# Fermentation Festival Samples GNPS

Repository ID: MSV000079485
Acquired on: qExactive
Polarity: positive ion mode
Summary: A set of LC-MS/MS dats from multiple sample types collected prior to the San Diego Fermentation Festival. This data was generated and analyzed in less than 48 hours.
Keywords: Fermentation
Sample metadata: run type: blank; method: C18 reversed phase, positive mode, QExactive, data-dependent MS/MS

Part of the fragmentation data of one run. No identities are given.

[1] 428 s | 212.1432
strong (>30%): 181.1010 212.1433
medium (5-30%): 117.9537 120.0810 193.9668

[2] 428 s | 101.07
strong (>30%): 101.0606 101.0712 101.0792
medium (5-30%): 101.1077 101.1158

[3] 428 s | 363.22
strong (>30%): 149.0231 345.2049
medium (5-30%): 239.0907 243.1378 259.1317 261.1482 275.1277 277.1432 289.1432 327.1957

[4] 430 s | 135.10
strong (>30%): 107.0858
medium (5-30%): 105.0701 107.0492
weak (<5%): 109.0648

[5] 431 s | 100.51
strong (>30%): 100.0760
medium (5-30%): 100.1123
weak (<5%): 100.9567

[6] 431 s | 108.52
strong (>30%): 104.9802 106.2585

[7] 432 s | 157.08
strong (>30%): 115.9643 157.0836
medium (5-30%): 133.9748 139.1118

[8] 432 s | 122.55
strong (>30%): 105.0340 109.9749

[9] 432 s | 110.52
strong (>30%): 102.9566 106.0149

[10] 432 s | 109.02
strong (>30%): 103.7691

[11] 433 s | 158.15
strong (>30%): 158.1537
medium (5-30%): 102.0917
weak (<5%): 111.9687 116.9676

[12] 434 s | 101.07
strong (>30%): 101.0713 101.0794
medium (5-30%): 101.0607

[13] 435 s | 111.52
strong (>30%): 100.9571 102.9566 104.9524
medium (5-30%): 107.0125

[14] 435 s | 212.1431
strong (>30%): 120.0812 212.1433
medium (5-30%): 181.1008

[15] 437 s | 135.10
strong (>30%): 107.0858
medium (5-30%): 105.0703 107.0493
weak (<5%): 104.9430

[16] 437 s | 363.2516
strong (>30%): 149.0231
medium (5-30%): 139.0000 239.0904 251.1244 271.1331 277.1430 289.1431 327.1942 345.2062 363.2517

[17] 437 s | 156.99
strong (>30%): 115.9643
medium (5-30%): 133.9748
weak (<5%): 116.9717 139.1121

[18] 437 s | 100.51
strong (>30%): 100.0760
medium (5-30%): 100.1123
weak (<5%): 100.9570

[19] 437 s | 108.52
strong (>30%): 108.0811

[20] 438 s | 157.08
strong (>30%): 115.9642 157.0836
medium (5-30%): 133.9748
weak (<5%): 139.0751 139.1114

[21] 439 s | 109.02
strong (>30%): 109.0763 109.1014
medium (5-30%): 109.0651

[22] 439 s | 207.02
strong (>30%): 115.9642
medium (5-30%): 133.9745 165.1134 165.9899 184.0011
weak (<5%): 115.8401 116.9720

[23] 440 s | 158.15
strong (>30%): 158.1537
medium (5-30%): 102.0918
weak (<5%): 104.9163 111.9683 116.9673

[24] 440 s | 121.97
strong (>30%): 103.9561

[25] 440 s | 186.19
strong (>30%): 117.9801 121.9665 130.1220

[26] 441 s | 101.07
strong (>30%): 101.0712 101.0793
medium (5-30%): 101.0608

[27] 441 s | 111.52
strong (>30%): 100.9570 102.9566 104.9519
medium (5-30%): 101.9490

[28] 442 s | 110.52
strong (>30%): 102.9565 106.0153

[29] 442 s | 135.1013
strong (>30%): 107.0858
medium (5-30%): 105.0702 107.0491
weak (<5%): 127.1172

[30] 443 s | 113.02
strong (>30%): 113.0599 113.0709 113.0964
medium (5-30%): 113.1068
